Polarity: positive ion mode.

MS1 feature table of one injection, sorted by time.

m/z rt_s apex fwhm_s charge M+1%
158.003 231 2.2e1 6 - -
115.966 231 1.6e1 3 - -
607.597 232 5.5e1 4 - -
207.138 232 5.1e1 3 - -
608.605 232 4.0e1 5 2 99
246.186 232 3.6e1 3 - -
186.954 232 2.5e1 6 - -
1795.339 232 2.4e1 6 - -
1214.203 232 6.0e1 4 - -
635.057 232 5.5e1 7 - -
1741.425 232 5.3e1 2 - -
582.522 232 2.8e1 4 - -
600.113 233 5.2e1 3 - -
619.091 233 3.2e1 4 - -
588.142 233 1.3e1 4 - -
592.115 234 4.4e1 3 - -
1183.230 234 4.2e1 3 - -
567.788 234 4.0e1 4 - -
723.081 234 6.0e1 3 - -
1885.363 236 3.4e1 2 - -
754.076 236 2.1e1 5 - -
644.157 236 6.1e1 3 - -
447.086 236 5.8e1 3 - -
611.398 236 3.2e1 4 - -
333.039 236 3.0e1 2 2 33
1243.290 236 2.5e1 3 - -
1277.220 237 4.2e1 2 - -
547.016 237 1.1e1 3 - -
667.083 237 4.7e1 7 - -
545.035 237 4.3e1 5 - -
649.112 237 3.6e1 5 - -
641.264 238 2.6e1 3 - -
727.213 239 5.8e1 3 - -
130.968 239 4.4e1 23 - -
461.260 239 1.4e1 4 - -
141.961 240 3.5e1 7 - -
111.019 240 2.8e1 6 - -
582.149 240 5.9e1 3 1 37
406.189 241 3.0e1 2 - -
158.002 241 2.7e1 5 - -
360.211 241 1.6e1 3 - -
147.046 241 1.5e1 3 - -
432.259 241 1.2e1 3 - -
191.143 242 5.6e1 3 - -
128.953 242 4.3e1 9 - -
227.162 242 2.4e1 4 - -
463.209 242 1.3e1 5 - -
111.982 242 1.2e1 5 - -
610.261 242 5.3e1 3 - -
272.113 243 5.9e1 4 - -
660.805 243 3.6e1 3 - -
155.068 243 1.9e1 4 - -
186.955 243 2.6e1 5 - -
280.023 244 1.3e1 2 - -
111.022 244 2.1e1 6 - -
603.119 244 2.1e1 4 - -
434.125 244 1.2e1 4 - -
532.247 244 1.0e1 3 - -
130.009 245 1.4e1 6 - -
110.017 245 1.4e1 6 - -
734.866 245 1.1e1 3 - -
293.064 246 4.5e1 2 - -
733.052 246 3.8e1 3 - -
436.019 247 4.9e1 3 - -
479.017 247 2.4e1 3 - -
841.064 247 4.3e1 3 - -
950.121 248 2.5e1 4 - -
169.050 249 1.4e1 5 - -
773.184 249 6.5e1 3 - -
112.019 249 1.1e1 5 - -
664.067 250 5.0e1 4 - -
610.264 250 5.1e1 6 - -
603.101 250 4.2e1 3 - -
957.117 250 2.2e1 3 - -
900.636 250 1.9e1 3 - -
158.004 250 1.9e1 5 - -
1186.232 250 1.3e1 5 - -
592.610 251 4.7e1 3 - -
591.607 251 3.4e1 3 - -
957.146 251 2.5e1 4 - -
310.034 251 2.4e1 3 - -
330.551 251 2.2e1 5 - -
331.047 251 1.1e1 5 - -
587.132 251 6.2e1 5 - -
445.107 251 3.7e1 4 - -
389.173 252 2.2e1 3 - -
375.128 252 1.8e1 4 - -
110.015 252 1.2e1 3 - -
181.053 252 5.5e1 4 - -
159.102 253 6.3e1 4 - -
373.244 253 2.0e1 3 - -
757.208 254 6.4e1 3 - -
655.176 254 4.2e1 4 - -
130.966 255 4.6e1 11 - -
237.194 255 5.2e1 4 - -
593.146 255 2.2e1 4 - -
158.006 255 2.1e1 5 - -
102.018 256 1.2e1 10 - -
529.048 257 3.8e1 4 - -
1240.244 257 1.9e1 3 - -
1245.233 258 6.1e1 4 - -
1060.510 258 3.6e1 3 - -
738.068 258 2.2e1 3 - -
634.130 258 2.0e1 4 - -
531.028 258 1.2e1 4 - -
617.148 258 6.2e1 5 - -
1211.295 258 4.7e1 4 - -
636.243 258 4.7e1 2 - -
536.223 259 5.2e1 4 - -
633.114 259 3.8e1 4 - -
946.143 259 1.5e1 3 1 47
651.084 259 4.8e1 3 - -
737.120 259 1.1e1 3 - -
635.122 259 1.1e1 5 - -
624.297 259 1.1e1 2 - -
279.172 260 4.9e1 3 - -
114.969 260 1.1e1 3 - -
594.151 260 1.7e1 4 - -
577.157 261 2.9e1 9 - -
169.975 261 1.3e1 6 - -
115.965 261 1.3e1 9 - -
128.951 262 4.6e1 5 - -
302.200 263 1.3e1 4 - -
112.018 263 1.2e1 8 - -
105.034 264 6.3e1 3 - -
755.181 264 5.1e1 4 - -
1513.382 264 5.7e1 2 - -
665.091 264 1.9e1 5 - -
485.235 265 1.2e1 3 - -
825.136 265 1.0e1 3 - -
1271.308 265 2.0e1 3 - -
809.185 265 1.6e1 4 - -
819.183 266 5.7e1 3 1 68
663.128 266 3.7e1 3 - -
664.101 266 2.5e1 3 - -
1412.355 266 5.9e1 4 - -
219.099 266 5.3e1 3 - -
1465.265 266 4.4e1 4 - -
841.123 266 3.2e1 4 - -
785.180 266 2.7e1 4 - -
647.152 267 5.4e1 5 - -
801.193 267 3.5e1 5 - -
340.056 267 2.3e1 6 - -
341.052 267 1.3e1 3 - -
804.766 268 2.0e1 3 - -
209.081 269 2.4e1 4 - -
736.727 269 4.9e1 4 - -
737.400 269 4.7e1 4 - -
346.231 269 3.7e1 3 - -
339.068 269 2.5e1 4 - -
279.168 270 1.6e1 3 - -
700.199 270 1.2e1 3 - -
772.215 270 4.5e1 3 - -
115.968 270 1.4e1 7 - -
130.968 271 5.6e1 10 - -
111.018 271 3.6e1 7 - -
514.899 271 2.7e1 2 3 107
128.952 271 4.9e1 7 - -
186.960 271 3.1e1 7 - -
177.052 271 1.1e1 3 - -
627.171 272 4.2e1 4 - -
201.125 272 2.8e1 4 - -
358.305 273 3.7e1 4 - -
578.157 273 1.9e1 4 - -
145.930 273 1.3e1 5 - -
128.956 273 4.1e1 3 - -
141.960 274 3.7e1 19 - -
158.004 274 2.6e1 10 - -
496.215 274 5.3e1 3 - -
415.101 274 4.2e1 2 - -
611.167 274 3.4e1 6 - -
186.955 274 3.4e1 6 - -
102.015 274 1.9e1 2 - -
423.120 274 1.8e1 6 - -
113.965 275 5.0e1 18 - -
165.057 275 1.1e1 3 - -
962.302 275 1.6e1 2 - -
114.972 275 1.1e1 6 - -
788.199 276 5.7e1 3 - -
789.191 276 3.0e1 4 - -
112.016 276 1.6e1 8 - -
568.294 276 1.1e1 4 - -
302.207 277 4.1e1 3 - -
158.001 277 2.5e1 4 - -
130.968 277 5.5e1 13 - -
461.767 277 4.9e1 3 - -
111.982 277 1.6e1 4 - -
163.133 278 4.9e1 3 - -
223.132 278 3.6e1 3 - -
159.964 278 1.2e1 4 - -
110.019 278 1.2e1 5 - -
581.149 278 6.5e1 4 - -
590.105 278 1.9e1 3 - -
374.227 278 1.2e1 4 - -
370.244 279 5.8e1 4 1 25
671.156 279 1.3e1 5 - -
145.930 279 1.1e1 4 - -
312.127 279 5.1e1 3 - -
768.172 279 2.5e1 4 - -
591.124 280 1.5e1 4 - -
